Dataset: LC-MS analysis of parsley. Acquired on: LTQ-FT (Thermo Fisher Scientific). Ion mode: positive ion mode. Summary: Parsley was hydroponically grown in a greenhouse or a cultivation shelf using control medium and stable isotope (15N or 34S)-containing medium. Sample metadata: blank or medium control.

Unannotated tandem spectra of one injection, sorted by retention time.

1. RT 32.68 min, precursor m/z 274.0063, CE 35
# >20%
255.1942, 232.9561, 256.1049, 246.2049, 228.2249, 145.0953, 166.1468, 257.0919, 243.7254, 123.0763, 216.9738, 229.1600, 102.0413, 238.0583

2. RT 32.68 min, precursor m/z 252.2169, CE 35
# >20%
207.1516, 210.8569
# <20%
233.9637, 235.1416, 229.0213, 150.9544, 236.1596, 193.9669, 135.0817, 217.0667, 237.9502, 209.2063, 220.2325

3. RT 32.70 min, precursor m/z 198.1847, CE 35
# >20%
96.9221, 82.9173, 120.9484, 107.0013, 80.9101, 95.0254, 68.9634, 92.9026, 99.9837, 111.0363, 114.0511, 128.0750, 78.9689, 66.9325

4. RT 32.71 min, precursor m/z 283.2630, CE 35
# >20%
265.2202, 247.2170
# <20%
94.9483, 109.0007, 149.0686, 135.1312, 163.0904, 240.9557, 241.8842, 150.9790, 93.0228, 236.9272, 123.0170, 267.2148

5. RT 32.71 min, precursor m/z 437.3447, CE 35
# >20%
392.2009
# <20%
279.9528, 421.3006, 278.9991, 413.8017, 378.3195, 322.2568, 238.1010, 418.9464, 149.1043, 374.3948, 300.1651, 259.8436, 393.0334

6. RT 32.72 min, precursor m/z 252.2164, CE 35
# >20%
207.0085
# <20%
234.1153, 211.0176, 150.9759, 224.1637, 228.8218, 225.1390, 192.0768, 193.1837, 208.0390, 216.9928, 235.0092, 189.1604

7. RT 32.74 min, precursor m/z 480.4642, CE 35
# >20%
462.3268, 463.1015, 398.0600, 434.0168, 437.3057, 363.4128, 398.9611, 322.3955, 450.7871, 444.3211, 328.3696
# <20%
358.7821, 268.2253, 207.2447

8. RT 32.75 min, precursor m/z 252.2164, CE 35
# >20%
207.1510
# <20%
233.9648, 210.8946, 228.8000, 235.1145, 117.9537, 224.0855, 150.9964, 133.0110, 162.0886, 176.0832

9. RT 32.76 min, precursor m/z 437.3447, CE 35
# >20%
392.0741, 391.0890
# <20%
418.8923, 415.4204, 395.9186, 394.9698, 337.2067, 278.9698, 219.1308

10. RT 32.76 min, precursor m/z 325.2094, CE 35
# >20%
269.1419, 268.1136
# <20%
280.0248, 307.1094, 213.1732, 282.8846, 279.1132

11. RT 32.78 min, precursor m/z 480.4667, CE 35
# >20%
434.7788, 458.9144, 437.8151
# <20%
461.9455, 344.1850, 284.2216, 303.9565, 421.9272, 417.9082, 439.1255, 411.3321

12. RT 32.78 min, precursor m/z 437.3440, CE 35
# >20%
392.0921, 391.0497
# <20%
419.3150, 260.7097, 377.1719, 401.2705, 149.0738, 349.4075, 364.0002, 168.1011, 421.1150

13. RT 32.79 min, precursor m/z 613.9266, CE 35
# >20%
596.0543, 570.5429, 591.7615, 552.9225, 534.1109, 356.3900, 597.5564

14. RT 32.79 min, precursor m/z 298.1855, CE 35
# >20%
253.1116
# <20%
280.1621, 256.9184, 235.0602, 275.1551

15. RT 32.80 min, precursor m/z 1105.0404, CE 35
# >20%
978.8879

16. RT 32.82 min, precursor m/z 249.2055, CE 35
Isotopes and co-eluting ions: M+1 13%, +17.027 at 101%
# >20%
172.9222, 114.9299
# <20%
116.8605, 174.9167, 231.0353, 100.9179, 191.1934, 202.9659, 193.0295, 132.9184, 158.9463, 220.8102, 134.9149

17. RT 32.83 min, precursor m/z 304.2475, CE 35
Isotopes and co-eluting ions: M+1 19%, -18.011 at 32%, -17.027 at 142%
# >20%
286.8090, 262.8188, 285.9371
# <20%
198.9994, 280.7018, 258.1372, 240.9587, 263.9937, 292.2626, 245.0371, 258.9612, 268.0773, 229.8398, 172.0695

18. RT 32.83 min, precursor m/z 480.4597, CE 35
# >20%
462.1536, 449.7705, 349.7508, 434.2494, 364.1215
# <20%
307.9773, 389.1108, 436.9397, 379.2336, 444.3192, 463.3161, 424.0938, 436.1706, 348.0705

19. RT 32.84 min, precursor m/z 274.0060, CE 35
# >20%
232.8506, 256.1005, 149.0255, 272.1791
# <20%
256.9343, 211.1967, 203.1304, 243.9038, 199.0555, 164.0694, 161.0444, 120.0533, 215.0801, 105.0812

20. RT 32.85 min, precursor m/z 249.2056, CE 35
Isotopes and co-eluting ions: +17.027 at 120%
# >20%
173.1044, 114.8444
# <20%
116.8738, 230.9448, 174.8908, 100.9025, 203.2007, 206.9388, 132.9988, 190.9532, 192.9374, 97.0437, 135.0078, 188.9463

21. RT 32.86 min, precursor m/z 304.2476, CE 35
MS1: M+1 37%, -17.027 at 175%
# >20%
286.3563, 262.8835, 287.1191
# <20%
280.8580, 258.9654, 258.0456, 263.8723, 241.1195, 198.8406, 218.9326, 269.2845, 283.2010, 183.0650, 280.1120

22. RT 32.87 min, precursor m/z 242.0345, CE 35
# >20%
200.9740, 223.1281, 224.1893
# <20%
95.1095, 205.1942, 108.9564, 92.9762, 206.1381, 171.0720, 121.0437, 181.0001, 123.8773, 140.0066, 107.1480

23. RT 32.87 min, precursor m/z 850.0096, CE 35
# >20%
790.2658

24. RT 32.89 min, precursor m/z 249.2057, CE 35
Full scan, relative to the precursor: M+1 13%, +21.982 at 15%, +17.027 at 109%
# >20%
172.9477, 114.9033
# <20%
116.9335, 174.9545, 230.9892, 100.9408, 203.0440, 191.0659, 221.1208, 193.1417, 132.8457, 123.0957

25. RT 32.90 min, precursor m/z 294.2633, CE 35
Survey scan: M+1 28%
# >20%
249.1769
# <20%
276.1346, 252.9922, 172.9464, 231.1341, 277.2365, 253.8571

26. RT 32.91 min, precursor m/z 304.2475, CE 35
# >20%
286.1934, 286.9393, 262.9130, 258.0233
# <20%
262.3034, 241.1028, 259.1824, 199.1039, 280.7533, 127.0915, 261.1082, 104.0884, 242.0377, 186.1052

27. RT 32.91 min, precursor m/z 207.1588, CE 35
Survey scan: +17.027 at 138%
# >20%
150.9641, 133.0807, 145.0352, 88.9892
# <20%
189.0926, 165.8633, 160.9277, 119.1244, 100.9983, 123.0190, 148.9939, 190.9955, 106.8833

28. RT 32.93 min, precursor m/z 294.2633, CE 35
# >20%
249.0621
# <20%
231.1034, 252.8622, 173.1467, 276.0245, 276.9977

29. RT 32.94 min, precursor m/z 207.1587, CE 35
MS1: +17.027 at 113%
# >20%
150.9428, 133.0445, 145.0758, 88.9910
# <20%
189.0648, 118.9003, 165.9507, 137.1575, 161.0387, 165.1718, 149.0329, 179.0966, 123.1344

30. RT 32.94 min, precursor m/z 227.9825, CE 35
# >20%
186.8867
# <20%
209.0446, 209.9478, 191.0927, 211.2042, 193.2386, 94.8595, 183.0053, 144.9520, 181.9551, 135.0310, 109.0885, 166.1339, 121.0380

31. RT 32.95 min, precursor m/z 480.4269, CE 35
# >20%
462.1806, 418.9476, 350.0020, 406.8261, 462.8429, 434.6953, 302.9814, 461.2826, 433.7024, 286.1063, 398.9844

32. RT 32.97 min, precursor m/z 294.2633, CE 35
# >20%
249.0895
# <20%
276.1116, 230.9597, 253.0067, 277.0673

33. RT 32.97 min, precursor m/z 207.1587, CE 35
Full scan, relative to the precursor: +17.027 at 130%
# >20%
151.0355, 133.0260, 145.0816, 88.9200
# <20%
189.1233, 106.9848, 165.8743, 183.9179, 191.0200, 62.9985, 160.9489

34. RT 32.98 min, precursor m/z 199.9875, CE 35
# >20%
158.9384
# <20%
181.9823, 176.8011, 97.0197, 183.0561, 96.0365, 111.9981, 111.0764, 181.0216, 82.9778, 122.0700, 97.8759

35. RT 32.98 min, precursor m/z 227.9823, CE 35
# >20%
186.8966
# <20%
210.1454, 209.1174, 191.2161, 182.0184, 171.1326, 136.9617, 110.0145

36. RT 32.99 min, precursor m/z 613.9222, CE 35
# >20%
596.0717, 538.3192, 554.9380, 569.8479, 593.9830

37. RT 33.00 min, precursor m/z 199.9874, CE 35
# >20%
158.9367
# <20%
182.0372, 111.0236, 181.0680, 84.0252, 97.9449, 111.9484, 96.9414, 182.9782, 122.0307, 163.1829, 82.9806, 107.9966, 93.1122

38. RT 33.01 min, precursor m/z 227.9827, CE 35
# >20%
186.8996
# <20%
210.0893, 209.1747, 211.0620, 199.1432, 182.0002, 163.9945, 134.9214, 137.0057, 97.0705

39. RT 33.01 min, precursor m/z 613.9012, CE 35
# >20%
596.1120, 513.8798, 253.0249, 530.0577, 240.9872, 577.7155, 524.1497
# <20%
356.4351

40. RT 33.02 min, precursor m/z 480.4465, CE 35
# >20%
457.7728, 462.1106, 463.1802, 444.2296, 437.3614, 416.4316, 410.7935, 372.8351, 436.2993, 442.7024, 460.0166, 191.0739, 433.9323
# <20%
282.2913

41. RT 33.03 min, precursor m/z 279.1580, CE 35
# >20%
204.8628, 148.9289
# <20%
261.2765, 221.1473, 167.0268, 225.1734, 251.0965, 233.1269, 94.8959, 163.1750, 98.9445, 234.9693, 201.0843, 119.1151

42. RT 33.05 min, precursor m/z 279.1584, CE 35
# >20%
204.8894, 149.0083
# <20%
261.1350, 167.1036, 201.0930, 232.8986, 203.1355, 221.1353, 263.8961, 164.8923, 251.2290, 197.1849, 135.0206, 94.9083

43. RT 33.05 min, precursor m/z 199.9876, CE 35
# >20%
158.9564
# <20%
182.1500, 98.0394, 111.0217, 111.9357, 181.2144, 183.0886, 121.9860, 83.9143, 69.0566, 94.0070, 80.9653, 96.0462, 93.0588

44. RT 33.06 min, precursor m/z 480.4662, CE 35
# >20%
435.0197, 461.9538, 375.0898, 438.7179, 445.2288, 347.8700, 313.9091, 421.2816, 432.0792, 352.4264, 343.0619, 317.1937
# <20%
387.3707, 390.9066

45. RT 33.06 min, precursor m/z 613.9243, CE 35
# >20%
595.8857, 357.0544, 554.9122, 572.7032, 597.2885, 315.9351, 567.3685

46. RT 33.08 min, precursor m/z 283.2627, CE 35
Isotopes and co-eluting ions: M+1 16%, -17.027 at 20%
# >20%
265.2184, 247.2932, 135.0937
# <20%
95.0416, 149.1323, 109.0751, 267.0680, 121.0314, 151.0382, 177.0831, 242.0366, 123.1598, 155.1513, 163.1790

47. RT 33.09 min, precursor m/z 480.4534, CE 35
# >20%
461.9284, 368.0345, 438.9745, 339.8202, 361.7452, 460.2250, 472.0081
# <20%
463.2404, 465.7753, 391.8624, 435.3905, 151.0584

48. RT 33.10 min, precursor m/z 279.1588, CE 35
# >20%
204.8535, 149.0265
# <20%
261.1920, 166.9883, 223.0372, 119.0819, 252.1233, 221.2322, 145.0738, 200.8851, 216.1626, 263.2085, 243.0555, 233.0148

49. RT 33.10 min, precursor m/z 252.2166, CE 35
# >20%
207.1340
# <20%
210.8550, 234.0159, 229.1315, 235.0733, 151.1234, 139.8753, 103.9092, 164.2021, 196.2126

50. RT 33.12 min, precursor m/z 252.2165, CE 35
# >20%
207.0384
# <20%
233.9953, 211.0323, 235.0029, 228.8556, 150.9791, 196.2252, 242.8482, 123.8426, 236.1601, 191.9087, 223.7800, 131.0448, 169.0972

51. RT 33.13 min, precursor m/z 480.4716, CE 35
# >20%
459.3884, 462.2807, 468.1860, 368.1179, 463.0677, 392.6998, 421.1042, 456.8901, 438.6581, 423.0545, 416.9427
# <20%
399.8442, 434.3718, 334.9131

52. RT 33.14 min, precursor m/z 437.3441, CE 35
# >20%
392.1576
# <20%
391.2346, 422.0436, 150.0260, 278.9792, 418.8906, 378.1761, 396.0880, 414.7776

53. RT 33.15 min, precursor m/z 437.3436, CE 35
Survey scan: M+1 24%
# >20%
392.1611, 391.1969
# <20%
148.9304, 419.0136, 396.1218, 203.1697, 420.0477, 261.8936, 260.1914, 421.2207, 364.6681, 378.0180, 373.4561, 278.9070

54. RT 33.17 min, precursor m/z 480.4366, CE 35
# >20%
435.0059, 462.9557, 390.0310, 435.8799, 336.3748
# <20%
443.8679, 461.2578, 420.9493, 421.8096, 316.9677, 434.1415, 289.0779, 406.8098

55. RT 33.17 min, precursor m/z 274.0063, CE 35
# >20%
256.0947, 255.0864, 175.1270, 232.7835, 163.1785, 257.1896, 186.0808, 217.1048
# <20%
245.8889, 157.1103, 160.1414, 179.0317, 205.1589, 191.8817

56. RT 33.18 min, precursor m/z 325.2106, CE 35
# >20%
269.1896, 268.2812
# <20%
280.0118, 307.0711, 213.1859, 278.8934, 267.2328, 212.1941, 282.9493, 283.9527, 296.9777, 185.0028

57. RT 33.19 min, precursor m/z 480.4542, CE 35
# >20%
462.0740, 439.2273, 444.8324, 298.7237, 372.7639, 425.2191, 381.9376

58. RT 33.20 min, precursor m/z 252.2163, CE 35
# >20%
207.1367, 233.9820
# <20%
210.9402, 235.0641, 150.9862, 188.9438, 205.9811, 229.0692, 217.0376, 216.2666, 117.8399, 117.0016

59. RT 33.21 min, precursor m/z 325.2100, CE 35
# >20%
269.1508, 268.1450
# <20%
307.0559, 278.7813, 213.0442, 279.8771, 212.1640, 283.0745, 185.0727

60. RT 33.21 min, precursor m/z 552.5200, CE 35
# >20%
406.3911, 507.9930, 510.8085, 267.2723, 523.5109, 452.7474, 506.5900, 534.1507, 508.8620, 229.9216, 535.1258, 516.0665, 493.0012, 362.3003
